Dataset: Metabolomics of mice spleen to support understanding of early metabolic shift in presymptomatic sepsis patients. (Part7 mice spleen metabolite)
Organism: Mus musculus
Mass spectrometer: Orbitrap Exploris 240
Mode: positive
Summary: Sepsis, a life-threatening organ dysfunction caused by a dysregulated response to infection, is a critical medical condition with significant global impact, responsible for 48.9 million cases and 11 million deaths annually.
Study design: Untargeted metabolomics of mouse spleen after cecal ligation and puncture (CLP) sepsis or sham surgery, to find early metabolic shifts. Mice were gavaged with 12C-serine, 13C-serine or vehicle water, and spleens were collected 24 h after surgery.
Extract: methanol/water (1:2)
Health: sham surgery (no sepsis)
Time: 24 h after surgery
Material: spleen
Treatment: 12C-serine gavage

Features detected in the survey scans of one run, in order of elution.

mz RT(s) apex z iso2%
599.391 366 1.2e6 1 -
413.222 366 1.1e6 2 -
65.149 366 1.0e6 - -
613.298 366 9.8e5 2 -
758.408 366 8.5e5 3 -
597.329 366 7.5e5 - -
318.148 366 7.4e5 - -
400.184 366 4.5e5 - -
604.075 366 3.6e5 - -
752.442 366 3.4e5 - -
359.265 367 2.3e6 1 -
314.207 367 1.1e6 - -
892.317 367 8.4e5 - -
277.118 367 7.3e5 - -
498.741 367 6.3e5 - -
435.224 367 5.1e5 - -
743.934 367 4.8e5 3 -
723.744 367 4.5e5 - -
185.165 367 4.5e5 - -
135.102 367 3.4e5 - -
676.358 367 3.4e5 - -
449.261 367 3.0e5 - -
223.108 367 2.6e6 - -
699.405 367 1.9e6 3 -
666.383 367 1.9e6 3 -
261.144 367 1.5e6 - -
525.057 367 1.1e6 - -
524.806 367 1.1e6 2 -
375.214 367 9.0e5 - -
892.518 367 7.6e5 - -
892.717 367 6.7e5 - -
313.187 367 6.5e5 - -
357.213 367 5.8e5 - -
502.289 367 4.9e5 - -
892.918 367 4.2e5 - -
902.517 367 4.2e5 - -
625.366 367 4.2e5 - -
743.766 367 4.0e5 3 -
487.324 367 3.3e5 - -
310.140 368 1.3e6 - -
225.121 368 6.2e5 - -
515.330 368 4.1e5 - -
585.267 368 3.5e5 - -
579.275 369 2.7e6 - -
159.065 369 2.3e6 1 -
276.134 369 1.6e6 - -
640.839 369 1.3e6 2 -
132.102 369 1.1e6 - -
602.333 369 9.4e5 - -
507.244 369 8.3e5 2 -
414.236 369 7.7e5 3 -
707.737 369 4.9e5 3 -
463.746 369 3.3e5 - -
493.306 369 3.1e5 - -
374.169 369 3.1e6 1 -
387.272 369 2.6e6 - -
295.165 369 2.5e6 - -
284.101 369 1.8e6 - -
461.334 369 1.4e6 - -
441.227 369 1.4e6 - -
661.336 369 1.3e6 2 -
159.092 369 9.8e5 - -
227.079 369 9.5e5 - -
580.334 369 9.2e5 - -
130.086 369 8.6e5 - -
716.740 369 7.4e5 3 -
72.081 369 6.6e5 - -
331.198 369 6.4e5 - -
631.330 369 6.4e5 - -
459.318 369 6.0e5 - -
483.315 369 5.6e5 - -
305.022 369 4.3e5 - -
415.303 369 3.9e5 - -
701.385 369 3.9e5 3 -
401.239 369 3.3e5 - -
566.317 370 3.1e6 2 -
773.761 370 2.7e6 3 -
580.824 370 2.3e6 - -
714.451 370 2.1e6 1 -
580.573 370 1.7e6 2 -
253.152 370 1.5e6 1 -
567.070 370 1.4e6 - -
357.729 370 8.0e5 - -
373.245 370 7.5e5 - -
368.229 370 7.2e5 - -
290.171 370 7.2e5 - -
762.081 370 5.8e5 - -
916.730 370 5.5e5 - -
507.267 370 5.0e5 - -
693.728 370 4.8e5 - -
356.247 370 3.0e5 - -
497.741 371 2.7e6 2 -
324.155 371 1.9e6 - -
426.235 371 1.6e6 - -
144.066 371 1.4e6 - -
570.072 371 1.2e6 - -
358.198 371 1.1e6 - -
117.055 371 9.6e5 - -
759.426 371 9.2e5 3 -
214.051 371 7.5e5 - -
528.245 371 7.3e5 - -
455.240 371 7.3e5 - -
468.269 371 6.8e5 - -
392.713 371 6.3e5 2 -
680.372 371 6.0e5 2 -
584.077 371 5.8e5 2 -
150.058 371 5.7e5 - -
408.722 371 5.7e5 - -
312.153 371 5.1e5 - -
907.498 371 4.3e5 - -
778.434 371 3.5e5 3 -
259.105 371 2.2e6 - -
192.069 371 1.8e6 - -
446.232 371 1.7e6 2 -
473.240 371 1.3e6 - -
906.830 371 1.2e6 - -
174.058 371 8.7e5 - -
907.165 371 8.2e5 - -
185.128 371 7.2e5 - -
414.214 371 6.7e5 - -
120.081 371 6.6e5 - -
648.025 371 6.0e5 3 -
497.296 371 3.9e5 - -
209.138 371 3.1e5 - -
274.176 372 3.1e6 1 -
316.127 372 1.5e6 - -
401.203 372 1.3e6 - -
304.187 372 1.2e6 - -
649.346 372 1.2e6 3 -
450.234 372 1.0e6 - -
374.721 372 1.0e6 2 -
732.374 372 9.1e5 2 -
249.123 372 7.5e5 - -
326.169 372 7.4e5 - -
260.160 372 5.8e5 - -
488.584 372 4.1e5 3 -
499.324 372 3.4e5 - -
496.288 372 3.2e5 - -
800.932 373 3.1e6 2 -
379.877 373 2.9e6 3 -
265.122 373 2.8e6 - -
501.972 373 1.6e6 3 -
599.390 373 1.4e6 - -
296.158 373 1.2e6 - -
243.134 373 1.2e6 - -
431.706 373 9.8e5 - -
394.197 373 9.5e5 - -
580.302 373 8.8e5 - -
752.455 373 7.1e5 - -
168.099 373 6.7e5 - -
402.234 373 6.4e5 - -
704.821 373 5.5e5 2 -
143.082 373 5.4e5 - -
817.775 373 5.3e5 - -
472.324 373 4.8e5 - -
387.296 373 3.6e5 - -
613.583 373 3.5e5 - -
318.166 373 3.5e5 - -
572.312 373 3.4e5 - -
246.170 373 7.7e5 - -
308.197 373 7.7e5 - -
669.304 373 5.0e5 2 -
300.700 373 4.4e5 - -
135.102 373 3.2e5 - -
750.387 373 3.1e5 - -
396.706 374 3.1e6 2 -
561.788 374 1.7e6 2 -
763.082 374 1.4e6 3 -
572.813 374 1.4e6 - -
507.724 374 1.1e6 2 -
572.562 374 9.0e5 2 -
389.239 374 6.0e5 - -
792.405 374 3.6e5 - -
215.139 374 3.4e5 - -
553.822 375 2.8e6 - -
553.572 375 2.3e6 2 -
250.681 375 1.2e6 - -
333.156 375 8.3e5 - -
417.527 375 6.4e5 - -
463.724 375 6.1e5 2 -
745.087 375 6.0e5 - -
555.387 375 6.0e5 - -
866.895 375 4.5e5 - -
652.747 375 3.6e5 - -
643.380 375 3.3e5 - -
261.127 375 2.3e6 - -
485.772 375 1.7e6 2 -
625.788 375 1.3e6 2 -
391.197 375 1.1e6 - -
650.362 375 1.1e6 3 -
314.207 375 1.0e6 - -
580.806 375 9.6e5 2 -
641.756 375 9.5e5 2 -
343.198 375 9.4e5 - -
185.128 375 9.3e5 - -
332.218 375 7.2e5 - -
239.137 375 7.1e5 - -
525.555 375 6.0e5 - -
607.078 375 5.7e5 - -
525.304 375 4.9e5 - -
606.827 375 4.9e5 2 -
707.399 375 4.4e5 - -
371.229 375 3.5e5 - -
515.355 375 3.3e5 - -
365.180 375 3.3e5 - -
762.094 376 2.7e6 3 -
538.962 376 2.4e6 3 -
408.685 376 1.6e6 2 -
761.438 376 1.6e6 3 -
807.939 376 1.3e6 2 -
297.144 376 1.2e6 - -
566.076 376 1.0e6 - -
729.081 376 1.0e6 3 -
804.442 376 9.2e5 2 -
470.782 376 9.2e5 2 -
460.313 376 7.3e5 - -
571.582 376 7.1e5 - -
704.743 376 6.7e5 3 -
403.556 376 6.5e5 - -
566.328 376 6.2e5 - -
527.282 376 4.8e5 - -
593.337 376 4.8e5 - -
597.307 376 3.8e5 - -
705.742 376 3.8e5 - -
401.239 376 3.1e5 - -
520.252 377 1.0e6 3 -
641.856 377 9.6e5 - -
632.080 377 8.6e5 2 -
573.817 377 8.0e5 2 -
779.874 377 7.2e5 - -
572.071 377 7.1e5 - -
495.249 377 5.9e5 - -
842.771 377 5.8e5 - -
571.820 377 5.5e5 - -
754.098 377 5.5e5 3 -
423.260 377 4.8e5 - -
209.138 377 4.6e5 - -
891.109 377 3.6e5 - -
275.160 377 3.0e6 1 -
643.301 377 2.7e6 2 -
70.257 377 1.4e6 - -
555.314 377 1.3e6 1 -
507.912 377 1.3e6 3 -
659.268 377 1.1e6 2 -
315.132 377 8.7e5 - -
498.293 377 6.7e5 - -
641.604 377 6.3e5 2 -
607.308 377 5.4e5 - -
397.244 377 5.2e5 - -
855.136 377 4.8e5 3 -
791.770 377 4.6e5 - -
764.746 377 4.3e5 - -
772.355 377 3.6e5 - -
761.364 378 2.6e6 2 -
777.332 378 1.7e6 2 -
527.355 378 1.2e6 - -
561.319 378 1.1e6 2 -
518.557 378 9.9e5 - -
520.964 378 8.7e5 3 -
791.436 378 8.0e5 - -
512.768 378 7.1e5 - -
430.302 378 6.3e5 - -
787.099 378 6.0e5 - -
742.765 378 4.7e5 - -
786.431 378 4.7e5 - -
776.830 378 4.3e5 - -
227.175 378 4.0e5 - -
532.371 379 2.3e6 - -
213.160 379 2.2e6 - -
477.251 379 2.1e6 - -
658.689 379 1.4e6 3 -
324.189 379 1.3e6 - -
441.788 379 7.8e5 2 -
743.458 379 5.1e5 3 -
346.713 379 4.8e5 - -
267.134 379 3.1e6 - -
330.142 379 1.7e6 - -
447.318 379 1.6e6 - -
132.102 379 1.4e6 - -
552.337 379 1.1e6 1 -
331.095 379 1.1e6 - -
185.165 379 1.0e6 - -
232.167 379 9.4e5 - -
269.126 379 7.9e5 - -
579.313 379 4.4e5 - -
211.144 379 4.2e5 - -
467.286 380 3.0e6 - -
729.350 380 2.5e6 2 -
295.165 380 2.5e6 - -
443.883 380 2.4e6 3 -
452.730 380 2.2e6 2 -
496.276 380 2.2e6 3 -
381.729 380 2.1e6 2 -
665.321 380 2.1e6 2 -
665.109 380 1.8e6 2 -
527.892 380 1.7e6 - -
909.229 380 1.7e6 - -
665.360 380 1.6e6 - -
527.692 380 1.4e6 - -
492.298 380 1.4e6 2 -
528.093 380 1.4e6 - -
766.110 380 1.3e6 3 -
664.858 380 1.1e6 - -
672.842 380 9.2e5 2 -
574.835 380 8.9e5 2 -
908.728 380 8.7e5 1 -
909.481 380 8.6e5 - -
187.108 380 8.5e5 - -
727.585 380 8.2e5 - -
73.319 380 8.1e5 - -
575.085 380 7.9e5 - -
467.225 380 7.8e5 - -
727.787 380 7.6e5 - -
727.384 380 7.5e5 - -
886.143 380 7.3e5 3 -
73.263 380 6.8e5 - -
528.293 380 6.8e5 - -
402.200 380 6.3e5 - -
599.376 380 5.6e5 - -
598.318 380 5.3e5 - -
338.148 380 4.7e5 - -
904.450 380 4.0e5 - -
586.830 380 3.8e5 - -
924.880 380 3.2e5 - -
574.641 381 2.4e6 3 -
486.569 381 1.7e6 3 -
269.095 381 1.5e6 - -
836.416 381 1.5e6 2 -
259.105 381 1.4e6 - -
781.770 381 1.3e6 3 -
353.722 381 1.3e6 2 -
907.825 381 1.1e6 3 -
673.094 381 9.3e5 2 -
690.710 381 8.3e5 3 -
538.285 381 7.4e5 - -
330.202 381 4.3e5 - -
385.245 381 3.8e5 - -
475.278 381 3.7e5 - -
183.102 381 3.5e5 - -
586.580 381 3.0e5 - -
681.121 381 2.9e6 2 -
292.129 381 1.8e6 - -
693.831 381 1.8e6 2 -
130.159 381 1.7e6 - -
546.267 381 1.4e6 2 -
462.890 381 1.1e6 3 -
397.261 381 1.1e6 - -
481.751 381 9.5e5 - -
199.144 381 8.8e5 - -
633.346 381 7.9e5 - -
843.792 381 6.0e5 3 -
545.297 381 4.9e5 - -
633.597 381 4.7e5 - -
686.867 381 4.4e5 2 -
417.217 381 4.1e5 - -
564.796 381 3.9e5 - -
621.804 382 2.8e6 2 -
517.269 382 2.3e6 2 -
699.131 382 1.8e6 - -
327.201 382 1.7e6 - -
627.833 382 1.2e6 2 -
698.881 382 1.1e6 2 -
883.486 382 7.8e5 3 -
699.632 382 7.3e5 - -
839.119 382 6.6e5 3 -
530.696 382 6.1e5 - -
393.213 382 6.1e5 - -
629.844 382 4.7e5 - -
530.896 382 4.7e5 - -
419.226 382 4.3e5 - -
395.726 382 3.2e5 - -
404.193 383 2.4e6 - -
319.140 383 2.1e6 - -
483.293 383 1.4e6 - -
530.301 383 1.4e6 2 -
622.992 383 1.4e6 3 -
681.837 383 1.2e6 2 -
287.137 383 1.2e6 - -
262.118 383 8.9e5 - -
500.356 383 6.1e5 - -
451.212 383 5.1e5 - -
582.775 383 3.2e6 2 -
723.732 383 2.2e6 3 -
433.879 383 2.0e6 3 -
188.152 383 1.5e6 - -
333.156 383 1.5e6 1 -
384.549 383 1.2e6 3 -
684.876 383 1.1e6 2 -
685.126 383 1.1e6 - -
272.186 383 9.8e5 - -
537.257 383 6.8e5 3 -
235.111 383 6.0e5 - -
596.791 383 5.9e5 2 -
684.625 383 5.5e5 - -
768.372 383 4.5e5 - -
512.918 383 4.3e5 - -
253.164 383 3.5e5 - -
613.331 383 3.2e5 - -
471.301 384 1.2e6 - -
736.713 384 1.1e6 3 -
